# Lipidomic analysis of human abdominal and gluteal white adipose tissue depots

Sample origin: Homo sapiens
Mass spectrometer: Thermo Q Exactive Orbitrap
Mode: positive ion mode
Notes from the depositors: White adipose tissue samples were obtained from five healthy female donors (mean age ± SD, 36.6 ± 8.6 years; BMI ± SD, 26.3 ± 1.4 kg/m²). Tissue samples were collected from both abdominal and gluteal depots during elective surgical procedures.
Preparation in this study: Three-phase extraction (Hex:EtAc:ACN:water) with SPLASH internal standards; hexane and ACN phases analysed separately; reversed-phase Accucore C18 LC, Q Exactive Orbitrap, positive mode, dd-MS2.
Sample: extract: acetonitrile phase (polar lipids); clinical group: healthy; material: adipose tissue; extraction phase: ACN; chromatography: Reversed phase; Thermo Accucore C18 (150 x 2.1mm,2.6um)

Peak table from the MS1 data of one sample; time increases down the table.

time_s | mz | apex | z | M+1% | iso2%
1055 | 769.634 | 3.0e5 | 1 | 57 | -
1055 | 712.647 | 2.2e5 | 1 | 53 | -
1055 | 717.602 | 1.7e5 | 1 | 50 | -
1058 | 821.665 | 2.6e5 | 1 | 56 | -
1058 | 817.713 | 2.0e5 | 1 | 37 | -
1058 | 342.264 | 4.5e4 | - | - | -
1061 | 271.190 | 5.8e4 | - | - | -
1061 | 845.801 | 5.3e4 | - | - | -
1063 | 578.041 | 4.9e4 | - | - | -
1066 | 446.348 | 4.7e4 | - | - | -
1069 | 507.139 | 8.6e4 | - | - | -
1069 | 541.452 | 5.7e4 | - | - | -
1069 | 575.849 | 5.3e4 | - | - | -
1069 | 281.212 | 4.2e4 | - | - | -
1071 | 731.618 | 6.6e4 | - | - | -
1071 | 396.908 | 5.3e4 | - | - | -
1074 | 842.725 | 1.6e5 | 1 | 54 | -
1074 | 847.681 | 1.3e5 | - | - | -
1074 | 868.741 | 1.0e5 | - | - | -
1074 | 873.696 | 8.2e4 | - | - | -
1074 | 372.167 | 6.4e4 | - | - | -
1074 | 504.322 | 4.3e4 | - | - | -
1077 | 583.379 | 5.9e4 | - | - | -
1077 | 825.775 | 5.8e4 | - | - | -
1077 | 429.844 | 5.4e4 | - | - | -
1077 | 450.359 | 4.9e4 | - | - | -
1079 | 894.755 | 1.6e5 | 1 | 57 | -
1079 | 757.633 | 9.4e4 | - | - | -
1079 | 906.777 | 6.9e4 | - | - | -
1079 | 532.883 | 5.2e4 | - | - | -
1079 | 683.603 | 4.7e4 | - | - | -
1082 | 752.678 | 1.1e5 | 1 | 53 | -
1082 | 900.715 | 6.6e4 | - | - | -
1082 | 457.275 | 5.5e4 | - | - | -
1082 | 319.225 | 5.1e4 | - | - | -
1087 | 453.399 | 5.9e4 | - | - | -
1087 | 773.548 | 5.3e4 | - | - | -
1087 | 360.151 | 4.7e4 | - | - | -
1090 | 726.662 | 7.8e4 | - | - | -
1090 | 494.831 | 5.7e4 | - | - | -
1090 | 269.175 | 5.6e4 | - | - | -
1090 | 359.860 | 5.1e4 | - | - | -
1090 | 363.294 | 5.0e4 | - | - | -
1090 | 699.797 | 4.5e4 | - | - | -
1093 | 373.296 | 5.5e4 | - | - | -
1095 | 538.399 | 5.1e4 | - | - | -
1095 | 392.266 | 5.0e4 | - | - | -
1098 | 778.694 | 1.2e5 | - | - | -
1098 | 285.299 | 5.7e4 | - | - | -
1098 | 453.167 | 5.1e4 | - | - | -
1098 | 369.264 | 4.5e4 | - | - | -
1101 | 783.650 | 1.1e5 | - | - | -
1101 | 874.699 | 4.9e4 | - | - | -
1103 | 804.710 | 8.2e4 | - | - | -
1103 | 869.748 | 5.2e4 | - | - | -
1103 | 672.527 | 4.9e4 | - | - | -
1106 | 809.665 | 7.5e4 | - | - | -
1106 | 558.511 | 4.9e4 | - | - | -
1109 | 267.158 | 4.8e4 | - | - | -
1111 | 878.746 | 7.8e4 | - | - | -
1111 | 415.107 | 6.5e4 | - | - | -
1111 | 427.246 | 5.4e4 | - | - | -
1111 | 795.726 | 5.1e4 | - | - | -
1111 | 409.273 | 5.1e4 | - | - | -
1111 | 479.108 | 5.0e4 | - | - | -
1111 | 359.205 | 4.5e4 | - | - | -
1114 | 897.758 | 5.4e4 | - | - | -
1117 | 839.654 | 2.1e5 | 1 | 56 | -
1117 | 787.624 | 9.6e4 | - | - | -
1117 | 925.727 | 8.2e4 | - | - | -
1117 | 261.093 | 6.9e4 | - | - | -
1117 | 365.278 | 5.5e4 | - | - | -
1117 | 356.289 | 4.9e4 | - | - | -
1119 | 922.772 | 9.5e4 | - | - | -
1119 | 927.729 | 8.7e4 | - | - | -
1119 | 553.461 | 6.4e4 | - | - | -
1119 | 762.821 | 5.9e4 | - | - | -
1119 | 849.774 | 5.0e4 | - | - | -
1119 | 406.954 | 4.6e4 | - | - | -
1122 | 813.640 | 1.3e5 | 1 | 63 | -
1122 | 424.898 | 4.6e4 | - | - | -
1125 | 740.678 | 4.3e5 | 1 | 45 | -
1125 | 745.633 | 3.3e5 | 1 | 49 | -
1125 | 865.670 | 1.2e5 | 1 | 66 | -
1125 | 613.561 | 6.6e4 | - | - | -
1125 | 659.516 | 4.9e4 | - | - | -
1125 | 255.979 | 4.7e4 | - | - | -
1127 | 358.151 | 7.3e4 | - | - | -
1127 | 541.451 | 5.9e4 | - | - | -
1127 | 475.311 | 5.4e4 | - | - | -
1127 | 426.219 | 5.4e4 | - | - | -
1130 | 575.126 | 5.1e4 | - | - | -
1133 | 917.702 | 1.4e5 | 1 | 81 | -
1133 | 356.389 | 5.1e4 | - | - | -
1135 | 293.174 | 6.0e4 | - | - | -
1135 | 307.191 | 6.0e4 | - | - | -
1135 | 687.203 | 4.9e4 | - | - | -
1138 | 894.756 | 9.4e4 | - | - | -
1138 | 899.713 | 8.8e4 | - | - | -
1138 | 880.761 | 7.1e4 | - | - | -
1138 | 852.799 | 5.9e4 | - | - | -
1141 | 759.648 | 1.5e5 | 1 | 41 | -
1141 | 755.697 | 9.1e4 | - | - | -
1141 | 294.241 | 5.7e4 | - | - | -
1141 | 341.233 | 5.7e4 | - | - | -
1143 | 891.686 | 1.2e5 | - | - | -
1143 | 453.399 | 5.5e4 | - | - | -
1143 | 359.859 | 4.8e4 | - | - | -
1146 | 920.773 | 1.7e5 | 1 | 66 | -
1146 | 325.238 | 4.9e4 | - | - | -
1149 | 925.727 | 1.6e5 | 1 | 43 | -
1151 | 1143.372 | 3.3e5 | 1 | 81 | 65
1151 | 1142.371 | 2.9e5 | - | - | -
1151 | 832.740 | 1.4e5 | 1 | 51 | -
1154 | 497.426 | 6.2e4 | - | - | -
1154 | 421.889 | 6.1e4 | - | - | -
1154 | 372.067 | 5.3e4 | - | - | -
1157 | 863.711 | 7.7e4 | - | - | -
1157 | 688.523 | 5.6e4 | - | - | -
1157 | 454.867 | 4.9e4 | - | - | -
1157 | 365.278 | 4.8e4 | - | - | -
1159 | 754.693 | 1.5e5 | - | - | -
1159 | 858.757 | 8.9e4 | - | - | -
1162 | 780.709 | 3.0e5 | 1 | 50 | -
1162 | 837.695 | 1.1e5 | 1 | 59 | -
1162 | 335.221 | 4.7e4 | - | - | -
1162 | 269.175 | 4.3e4 | - | - | -
1165 | 785.665 | 2.5e5 | 1 | 53 | -
1167 | 806.725 | 2.7e5 | 1 | 55 | -
1167 | 811.681 | 2.5e5 | 1 | 58 | -
1167 | 927.743 | 2.0e5 | 1 | 63 | -
1167 | 950.805 | 6.2e4 | - | - | -
1167 | 699.798 | 5.7e4 | - | - | -
1167 | 400.829 | 5.3e4 | - | - | -
1170 | 922.788 | 2.4e5 | 1 | 58 | -
1170 | 903.728 | 9.4e4 | - | - | -
1170 | 955.760 | 6.5e4 | - | - | -
1170 | 635.881 | 6.1e4 | - | - | -
1170 | 657.587 | 6.0e4 | - | - | -
1170 | 619.353 | 4.8e4 | - | - | -
1173 | 582.864 | 6.5e4 | - | - | -
1175 | 841.669 | 3.4e5 | 1 | 59 | 22
1175 | 929.745 | 9.1e4 | - | - | -
1175 | 862.752 | 7.9e4 | - | - | -
1175 | 891.785 | 5.7e4 | - | - | -
1175 | 446.349 | 5.6e4 | - | - | -
1175 | 281.212 | 4.8e4 | - | - | -
1178 | 341.269 | 5.8e4 | - | - | -
1181 | 502.411 | 6.8e4 | - | - | -
1181 | 687.202 | 5.4e4 | - | - | -
1181 | 532.883 | 5.0e4 | - | - | -
1183 | 875.785 | 2.5e5 | - | - | -
1183 | 815.654 | 2.5e5 | 1 | 54 | -
1183 | 926.818 | 2.0e5 | 1 | 66 | -
1183 | 343.132 | 1.7e5 | - | - | -
1183 | 728.660 | 1.1e5 | - | - | -
1183 | 255.979 | 5.2e4 | - | - | -
1186 | 683.602 | 1.3e5 | 1 | 57 | -
1186 | 356.389 | 6.1e4 | - | - | -
1189 | 787.843 | 8.8e4 | - | - | -
1189 | 365.278 | 6.8e4 | - | - | -
1189 | 478.179 | 5.3e4 | - | - | -
1191 | 827.703 | 3.4e5 | 1 | 22 | -
1191 | 593.443 | 7.8e4 | - | - | -
1191 | 902.811 | 7.8e4 | - | - | -
1191 | 522.386 | 6.0e4 | - | - | -
1191 | 648.464 | 6.0e4 | - | - | -
1191 | 372.067 | 5.8e4 | - | - | -
1191 | 407.283 | 5.5e4 | - | - | -
1191 | 696.579 | 4.9e4 | - | - | -
1194 | 954.760 | 7.7e4 | - | - | -
1194 | 333.335 | 5.7e4 | - | - | -
1194 | 714.470 | 5.4e4 | - | - | -
1194 | 300.218 | 5.2e4 | - | - | -
1194 | 758.571 | 5.1e4 | - | - | -
1197 | 488.957 | 5.0e4 | - | - | -
1199 | 514.877 | 9.4e4 | - | - | -
1199 | 295.212 | 6.4e4 | - | - | -
1199 | 504.860 | 4.9e4 | - | - | -
1205 | 922.788 | 3.4e5 | 1 | 58 | -
1205 | 927.743 | 3.1e5 | 1 | 64 | -
1205 | 479.107 | 5.7e4 | - | - | -
1205 | 448.352 | 5.0e4 | - | - | -
1205 | 457.275 | 4.9e4 | - | - | -
1205 | 294.241 | 4.8e4 | - | - | -
1207 | 834.756 | 3.9e5 | 1 | 63 | -
1207 | 840.716 | 1.8e5 | - | - | -
1207 | 886.789 | 1.5e5 | 1 | 65 | -
1207 | 684.614 | 5.8e4 | - | - | -
1207 | 709.517 | 5.6e4 | - | - | -
1207 | 408.231 | 5.4e4 | - | - | -
1210 | 891.742 | 1.3e5 | - | - | -
1210 | 601.472 | 5.4e4 | - | - | -
1213 | 464.896 | 7.3e4 | - | - | -
1213 | 390.322 | 5.9e4 | - | - | -
1213 | 845.802 | 5.5e4 | - | - | -
1213 | 619.353 | 5.2e4 | - | - | -
1215 | 860.772 | 4.1e5 | 1 | 65 | -
1215 | 427.246 | 5.6e4 | - | - | -
1215 | 955.772 | 5.5e4 | - | - | -
1218 | 808.740 | 4.7e5 | 1 | 50 | -
1218 | 813.696 | 4.2e5 | 1 | 53 | -
1218 | 737.556 | 4.1e5 | 1 | 47 | -
1218 | 865.727 | 3.2e5 | 1 | 67 | -
1218 | 732.601 | 2.2e5 | 1 | 40 | -
1218 | 950.818 | 8.2e4 | - | - | -
1218 | 714.470 | 4.7e4 | - | - | -
1221 | 855.830 | 6.5e4 | - | - | -
1221 | 637.469 | 6.5e4 | - | - | -
1223 | 924.803 | 3.3e5 | 1 | 68 | -
1223 | 929.759 | 3.0e5 | 1 | 73 | -
1223 | 945.733 | 7.5e4 | - | - | -
1223 | 841.720 | 5.3e4 | - | - | -
1223 | 333.335 | 5.2e4 | - | - | -
1223 | 855.686 | 5.2e4 | - | - | -
1223 | 371.885 | 4.7e4 | - | - | -
1226 | 839.712 | 3.3e5 | - | - | -
1226 | 553.461 | 6.1e4 | - | - | -
1226 | 488.957 | 5.3e4 | - | - | -
1226 | 421.890 | 4.7e4 | - | - | -
1229 | 898.788 | 4.3e5 | 1 | 68 | -
1229 | 904.746 | 2.7e5 | - | - | -
1229 | 788.682 | 1.7e5 | - | - | -
1229 | 296.231 | 5.4e4 | - | - | -
1231 | 782.725 | 3.6e5 | 1 | 56 | -
1234 | 432.919 | 4.9e4 | - | - | -
1237 | 372.067 | 6.2e4 | - | - | -
1237 | 429.844 | 6.0e4 | - | - | -
1237 | 699.797 | 4.9e4 | - | - | -
1239 | 973.746 | 1.2e5 | - | - | -
1239 | 699.597 | 6.4e4 | - | - | -
1239 | 657.587 | 5.8e4 | - | - | -
1242 | 928.833 | 4.9e5 | 1 | 63 | 22
1242 | 371.164 | 2.8e5 | - | - | -
1242 | 439.151 | 1.2e5 | - | - | -
1242 | 516.392 | 7.8e4 | - | - | -
1242 | 845.801 | 7.2e4 | - | - | -
1242 | 261.078 | 5.9e4 | - | - | -
1242 | 688.523 | 5.4e4 | - | - | -
1245 | 561.111 | 7.9e4 | - | - | -
1245 | 896.797 | 7.4e4 | - | - | -
1247 | 577.520 | 8.0e4 | - | - | -
1247 | 411.120 | 8.0e4 | - | - | -
1247 | 300.217 | 5.7e4 | - | - | -
1250 | 357.148 | 3.4e5 | - | - | -
1250 | 926.817 | 2.9e5 | 1 | 73 | -
1250 | 931.774 | 1.8e5 | 1 | 74 | -
1250 | 947.730 | 1.8e5 | 1 | 65 | -
1250 | 764.573 | 1.5e5 | - | - | -
1250 | 476.331 | 7.3e4 | - | - | -
1250 | 417.302 | 6.8e4 | - | - | -
1250 | 816.570 | 5.9e4 | - | - | -
1250 | 619.353 | 5.8e4 | - | - | -
1250 | 296.231 | 5.1e4 | - | - | -
1253 | 769.528 | 2.5e5 | 1 | 46 | -
1253 | 372.167 | 6.2e4 | - | - | -
1253 | 894.810 | 6.1e4 | - | - | -
1253 | 575.849 | 5.8e4 | - | - | -
1253 | 601.471 | 5.0e4 | - | - | -
1256 | 730.585 | 4.4e5 | 1 | 48 | -
1256 | 713.558 | 1.9e5 | 1 | 48 | -
1256 | 507.861 | 6.8e4 | - | - | -
1256 | 392.265 | 5.2e4 | - | - | -
1258 | 891.783 | 6.5e4 | - | - | -
1258 | 701.256 | 6.1e4 | - | - | -
1258 | 531.409 | 6.0e4 | - | - | -
1258 | 372.137 | 5.6e4 | - | - | -
1258 | 390.322 | 5.5e4 | - | - | -
1258 | 774.275 | 5.5e4 | - | - | -
1261 | 643.836 | 4.7e4 | - | - | -
1264 | 888.803 | 3.5e5 | 1 | 65 | -
1264 | 893.760 | 2.5e5 | 1 | 59 | -
1264 | 817.670 | 1.5e5 | - | - | -
1264 | 335.221 | 5.7e4 | - | - | -
1266 | 298.246 | 6.1e4 | - | - | -
1266 | 432.919 | 5.9e4 | - | - | -
1266 | 261.093 | 5.4e4 | - | - | -
1269 | 672.527 | 5.1e4 | - | - | -
1272 | 269.175 | 5.8e4 | - | - | -
1275 | 867.744 | 5.5e5 | 1 | 61 | -
1275 | 688.523 | 6.3e4 | - | - | -
1275 | 687.204 | 5.8e4 | - | - | -
1275 | 356.389 | 5.7e4 | - | - | -
1275 | 460.294 | 5.1e4 | - | - | -
1275 | 536.804 | 4.8e4 | - | - | -
1277 | 461.328 | 6.1e4 | - | - | -
1285 | 836.772 | 4.9e5 | 1 | 61 | -
1285 | 841.727 | 4.7e5 | 1 | 60 | 16
1285 | 294.241 | 5.0e4 | - | - | -
1288 | 857.702 | 6.2e4 | - | - | -
1288 | 290.867 | 5.5e4 | - | - | -
1291 | 251.164 | 5.8e4 | - | - | -
1291 | 571.429 | 5.7e4 | - | - | -
1291 | 479.108 | 5.5e4 | - | - | -
1291 | 760.585 | 4.9e4 | - | - | -
1293 | 280.236 | 5.0e4 | - | - | -
1296 | 930.849 | 3.9e5 | 1 | 60 | 21
1296 | 933.790 | 3.1e5 | 1 | 57 | -
1296 | 926.819 | 1.3e5 | 1 | 61 | -
1296 | 931.776 | 1.2e5 | - | - | -
1296 | 916.834 | 9.0e4 | - | - | -
1299 | 810.755 | 4.5e5 | 1 | 51 | -
1299 | 928.834 | 3.8e5 | 1 | 52 | -
1299 | 815.711 | 3.1e5 | 1 | 56 | -
1299 | 838.840 | 1.5e5 | - | - | -
1299 | 532.883 | 5.7e4 | - | - | -
1301 | 450.359 | 6.8e4 | - | - | -
1301 | 306.243 | 6.7e4 | - | - | -
1301 | 372.167 | 6.1e4 | - | - | -
1301 | 402.825 | 5.6e4 | - | - | -
1301 | 643.836 | 4.7e4 | - | - | -
1301 | 497.832 | 4.7e4 | - | - | -
1304 | 577.520 | 1.5e5 | - | - | -
1304 | 852.730 | 5.8e4 | - | - | -
1304 | 448.351 | 5.7e4 | - | - | -
1307 | 949.746 | 2.5e5 | 1 | 57 | -
1307 | 891.822 | 1.7e5 | - | - | -
1307 | 876.891 | 1.5e5 | - | - | -
1307 | 876.714 | 1.2e5 | - | - | -
1307 | 876.732 | 7.9e4 | - | - | -
1307 | 402.359 | 5.2e4 | - | - | -
1309 | 378.901 | 9.6e4 | - | - | -
1309 | 270.316 | 6.7e4 | - | - | -
1309 | 271.190 | 6.6e4 | - | - | -
1309 | 415.107 | 5.7e4 | - | - | -
1309 | 328.257 | 5.0e4 | - | - | -
1312 | 425.136 | 1.6e5 | - | - | -
1312 | 261.093 | 5.9e4 | - | - | -
1312 | 255.196 | 5.5e4 | - | - | -
1315 | 855.830 | 8.7e4 | - | - | -
1315 | 390.323 | 5.4e4 | - | - | -
1317 | 657.587 | 6.7e4 | - | - | -
1317 | 729.521 | 5.7e4 | - | - | -
1317 | 550.219 | 5.6e4 | - | - | -
1317 | 406.954 | 5.5e4 | - | - | -
1317 | 356.289 | 5.4e4 | - | - | -
1317 | 333.335 | 5.0e4 | - | - | -
1320 | 453.167 | 5.4e4 | - | - | -
1320 | 289.178 | 5.3e4 | - | - | -
1325 | 531.410 | 6.5e4 | - | - | -
1325 | 282.280 | 5.3e4 | - | - | -
1325 | 760.585 | 5.3e4 | - | - | -
1328 | 497.832 | 5.6e4 | - | - | -
1328 | 726.626 | 5.2e4 | - | - | -
1330 | 845.701 | 1.2e5 | - | - | -
1330 | 571.429 | 5.6e4 | - | - | -
1333 | 312.254 | 6.4e4 | - | - | -
1333 | 272.223 | 5.1e4 | - | - | -
1336 | 890.819 | 2.5e5 | - | - | -
1336 | 895.775 | 2.0e5 | 1 | 59 | -
1336 | 325.238 | 5.0e4 | - | - | -
1336 | 358.369 | 4.9e4 | - | - | -
1336 | 846.487 | 4.5e4 | - | - | -
1338 | 341.269 | 4.5e4 | - | - | -
1341 | 381.226 | 5.6e4 | - | - | -
1341 | 481.285 | 5.5e4 | - | - | -
1341 | 638.311 | 5.0e4 | - | - | -
1344 | 838.788 | 1.5e5 | 1 | 52 | -
1344 | 852.732 | 5.4e4 | - | - | -
1346 | 843.743 | 1.3e5 | - | - | -
1346 | 369.264 | 4.9e4 | - | - | -
1349 | 864.804 | 1.9e5 | 1 | 61 | -
1349 | 869.759 | 1.7e5 | 1 | 55 | -
1349 | 396.908 | 4.9e4 | - | - | -
1352 | 930.851 | 2.8e5 | 1 | 57 | -
1352 | 935.807 | 2.1e5 | 1 | 72 | -
1352 | 294.241 | 5.4e4 | - | - | -
1352 | 816.571 | 4.6e4 | - | - | -
1354 | 264.929 | 4.9e4 | - | - | -
1357 | 315.179 | 4.6e4 | - | - | -
1360 | 409.373 | 4.6e4 | - | - | -
1363 | 974.815 | 6.3e4 | - | - | -
1363 | 415.107 | 5.0e4 | - | - | -
1365 | 341.269 | 5.0e4 | - | - | -
1365 | 356.390 | 4.7e4 | - | - | -
1368 | 925.764 | 2.4e5 | 1 | 73 | -
1368 | 932.863 | 9.8e4 | - | - | -
1368 | 774.276 | 6.3e4 | - | - | -
1368 | 325.201 | 5.2e4 | - | - | -
1368 | 267.233 | 4.7e4 | - | - | -
1371 | 481.285 | 5.7e4 | - | - | -
1371 | 296.231 | 5.4e4 | - | - | -
1371 | 270.316 | 5.3e4 | - | - | -
1371 | 461.366 | 4.9e4 | - | - | -
1371 | 453.167 | 4.6e4 | - | - | -
1373 | 558.511 | 4.8e4 | - | - | -
1373 | 606.789 | 4.2e4 | - | - | -
1376 | 381.226 | 5.6e4 | - | - | -
1376 | 325.238 | 4.4e4 | - | - | -
1379 | 326.343 | 5.0e4 | - | - | -
1381 | 899.748 | 2.0e5 | 1 | 58 | -
1384 | 898.796 | 4.5e4 | - | - | -
1387 | 408.919 | 5.2e4 | - | - | -
1389 | 623.305 | 6.9e4 | - | - | -
1389 | 797.744 | 4.6e4 | - | - | -
1392 | 333.335 | 5.4e4 | - | - | -
1392 | 335.257 | 5.1e4 | - | - | -
1395 | 852.803 | 3.4e5 | 1 | 62 | 20
1395 | 699.598 | 5.6e4 | - | - | -
1395 | 886.768 | 5.2e4 | - | - | -
